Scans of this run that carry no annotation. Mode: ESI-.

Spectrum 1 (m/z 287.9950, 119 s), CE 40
over 60%: 59.014
5 to 25%: 111.540	119.696	204.498	175.333	113.167	81.538	111.768	58.627	62.551	96.757	76.447	111.920

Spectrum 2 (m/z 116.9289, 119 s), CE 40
over 60%: 116.929
25 to 60%: 99.926
up to 5%: 100.926

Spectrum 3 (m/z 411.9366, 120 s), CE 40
over 60%: 59.014
25 to 60%: 235.974
5 to 25%: 234.976	302.291	378.041	331.837	239.010	70.967

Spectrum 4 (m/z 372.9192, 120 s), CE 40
over 60%: 59.014
25 to 60%: 236.973
5 to 25%: 235.973	71.009	115.921

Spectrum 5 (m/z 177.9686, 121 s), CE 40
over 60%: 59.014

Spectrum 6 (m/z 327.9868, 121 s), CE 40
over 60%: 151.027
5 to 25%: 327.988	108.021
up to 5%: 267.967	306.987

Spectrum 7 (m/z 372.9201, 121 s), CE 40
over 60%: 59.014
5 to 25%: 154.510	59.422	171.933	68.609	71.467	111.327

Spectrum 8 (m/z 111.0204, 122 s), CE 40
over 60%: 111.021
5 to 25%: 74.599	86.312	65.872	94.713	51.758	66.164

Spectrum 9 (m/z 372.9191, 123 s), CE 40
over 60%: 59.014
5 to 25%: 174.935	236.973	275.711	221.104	234.789	333.010	153.983

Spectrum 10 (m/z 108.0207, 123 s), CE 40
over 60%: 90.924	108.021
25 to 60%: 77.881

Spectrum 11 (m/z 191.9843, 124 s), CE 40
over 60%: 59.014
5 to 25%: 107.927

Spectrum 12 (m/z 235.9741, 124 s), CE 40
over 60%: 59.014
5 to 25%: 191.985
up to 5%: 235.974

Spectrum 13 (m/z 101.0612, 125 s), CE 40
over 60%: 101.061	99.926
25 to 60%: 100.926	100.934
up to 5%: 101.025

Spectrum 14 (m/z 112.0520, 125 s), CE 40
over 60%: 112.052
5 to 25%: 98.120	69.512	50.536	68.431	67.590

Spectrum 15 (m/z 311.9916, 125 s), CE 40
over 60%: 251.970	135.032	258.939
25 to 60%: 83.060	112.886

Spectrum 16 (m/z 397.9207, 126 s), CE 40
over 60%: 177.969
25 to 60%: 227.304	114.165	86.040	73.163	98.585	123.448	82.965

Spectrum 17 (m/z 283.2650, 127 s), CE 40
over 60%: 283.265
up to 5%: 70.815

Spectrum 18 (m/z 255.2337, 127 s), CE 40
over 60%: 255.234
up to 5%: 255.308	255.302	255.173

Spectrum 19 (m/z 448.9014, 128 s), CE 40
over 60%: 302.286	346.866
25 to 60%: 403.170	431.723	373.151	178.084	202.966	383.233	379.443	206.052	54.083

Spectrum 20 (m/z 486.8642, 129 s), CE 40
over 60%: 327.916	59.289	51.538	68.864

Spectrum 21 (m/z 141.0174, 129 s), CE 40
over 60%: 59.014
5 to 25%: 95.597	133.292	103.326	107.791	50.807

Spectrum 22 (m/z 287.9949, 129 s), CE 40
over 60%: 59.014
5 to 25%: 149.129	234.894	136.866	222.809	124.930	117.042	112.129

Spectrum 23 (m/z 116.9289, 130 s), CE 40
over 60%: 116.929
25 to 60%: 99.926
up to 5%: 100.926

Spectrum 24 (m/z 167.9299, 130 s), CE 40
over 60%: 78.959
25 to 60%: 104.129	74.364

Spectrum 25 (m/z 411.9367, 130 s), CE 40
over 60%: 59.014	235.974
5 to 25%: 234.976	99.926	233.868	346.756	275.188	182.188	76.975	223.193	107.958

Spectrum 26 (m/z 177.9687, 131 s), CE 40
over 60%: 59.014
up to 5%: 90.924

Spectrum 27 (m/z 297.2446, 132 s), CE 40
over 60%: 297.244
5 to 25%: 246.971

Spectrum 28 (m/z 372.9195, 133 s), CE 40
over 60%: 59.014
25 to 60%: 302.296
5 to 25%: 236.972	134.970	330.911

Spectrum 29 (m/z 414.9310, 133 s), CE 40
over 60%: 59.014
25 to 60%: 296.365	62.930	131.872	176.090

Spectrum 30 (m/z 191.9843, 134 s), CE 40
over 60%: 59.014
5 to 25%: 107.927

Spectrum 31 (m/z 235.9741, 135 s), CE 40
over 60%: 59.014
5 to 25%: 191.985
up to 5%: 235.974

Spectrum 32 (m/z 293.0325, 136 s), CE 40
over 60%: 265.037
25 to 60%: 249.044	241.851	202.256	123.010

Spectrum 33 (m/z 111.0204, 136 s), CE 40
over 60%: 111.020
25 to 60%: 94.041

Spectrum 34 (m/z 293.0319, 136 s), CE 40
over 60%: 265.039	251.020	158.834
25 to 60%: 75.935

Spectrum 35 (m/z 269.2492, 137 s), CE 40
over 60%: 269.250
5 to 25%: 85.460

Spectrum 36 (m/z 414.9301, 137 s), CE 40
over 60%: 59.014
25 to 60%: 90.049	144.986	50.045

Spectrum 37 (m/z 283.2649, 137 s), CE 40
over 60%: 283.265
up to 5%: 283.342	283.166

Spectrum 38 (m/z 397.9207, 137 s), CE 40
over 60%: 177.969	114.164
25 to 60%: 81.302	55.001	55.284	55.027	135.650	53.869

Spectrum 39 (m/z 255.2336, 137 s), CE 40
over 60%: 255.234
up to 5%: 63.808

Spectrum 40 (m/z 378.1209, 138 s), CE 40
over 60%: 130.087	302.284	213.749	106.049	150.153

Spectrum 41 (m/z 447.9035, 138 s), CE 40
over 60%: 302.293
25 to 60%: 146.072	405.891	87.104	132.942	60.981	51.006	65.050

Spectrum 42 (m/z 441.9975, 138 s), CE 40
over 60%: 302.308	265.038	302.276	55.938	284.842

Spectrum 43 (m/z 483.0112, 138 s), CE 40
over 60%: 266.259	120.896	118.058	54.967

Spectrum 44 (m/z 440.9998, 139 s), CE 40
over 60%: 302.301	269.107	245.730	60.945	59.014

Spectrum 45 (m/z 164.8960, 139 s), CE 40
over 60%: 164.896
5 to 25%: 118.925	88.163
up to 5%: 101.128	94.670	161.658

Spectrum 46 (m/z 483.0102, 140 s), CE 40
over 60%: 267.905	449.321	117.861	416.080	73.072	129.908

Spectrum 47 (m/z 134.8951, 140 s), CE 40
over 60%: 134.895
5 to 25%: 92.026	99.926

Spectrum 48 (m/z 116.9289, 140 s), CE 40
over 60%: 116.929
25 to 60%: 99.926
up to 5%: 100.926

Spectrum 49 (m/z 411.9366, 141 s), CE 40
over 60%: 59.014
25 to 60%: 235.975
5 to 25%: 302.294	234.976	233.868

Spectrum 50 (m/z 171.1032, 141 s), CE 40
over 60%: 171.103
5 to 25%: 127.113

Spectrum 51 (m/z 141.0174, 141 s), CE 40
over 60%: 59.014
5 to 25%: 113.926	54.539

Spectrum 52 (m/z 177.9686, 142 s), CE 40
over 60%: 59.014
up to 5%: 90.924

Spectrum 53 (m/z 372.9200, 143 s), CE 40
over 60%: 59.014
5 to 25%: 302.281	193.964	236.971	115.922	150.031	151.994	150.970

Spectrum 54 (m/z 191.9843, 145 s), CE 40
over 60%: 59.014
5 to 25%: 107.927

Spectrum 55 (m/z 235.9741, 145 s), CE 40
over 60%: 59.014
5 to 25%: 191.985
up to 5%: 235.974

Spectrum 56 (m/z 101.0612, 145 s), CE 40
over 60%: 101.061	99.926
25 to 60%: 100.926
5 to 25%: 100.934

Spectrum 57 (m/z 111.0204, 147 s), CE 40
over 60%: 111.020
25 to 60%: 78.580
5 to 25%: 63.364	93.606	107.638

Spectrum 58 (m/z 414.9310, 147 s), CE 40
over 60%: 59.014
25 to 60%: 368.813	52.409	162.521	167.896	167.430	101.547	201.367	57.404

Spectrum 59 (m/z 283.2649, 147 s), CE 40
over 60%: 283.265
up to 5%: 70.815

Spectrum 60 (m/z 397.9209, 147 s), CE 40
over 60%: 177.969
25 to 60%: 114.170	57.224	99.312	340.518	133.561

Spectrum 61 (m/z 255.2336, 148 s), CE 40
over 60%: 255.234
up to 5%: 63.808

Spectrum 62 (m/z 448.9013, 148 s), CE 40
over 60%: 302.293	346.871	97.864	279.095	79.997

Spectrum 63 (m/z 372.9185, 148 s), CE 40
over 60%: 59.014
5 to 25%: 234.977	235.973	236.971	120.879	96.027	103.125

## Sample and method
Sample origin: Mus musculus
Instrument: Thermo Q Exactive HF hybrid Orbitrap
Strain: FVB129 (wild-type control for FMR1)
Material: anterior cingulate cortex
Genotype: wild type
Run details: treatment: WT; chromatography: Reversed phase; Thermo Hypersil GOLD aQ (100 x 2.1mm,1.9um)
Data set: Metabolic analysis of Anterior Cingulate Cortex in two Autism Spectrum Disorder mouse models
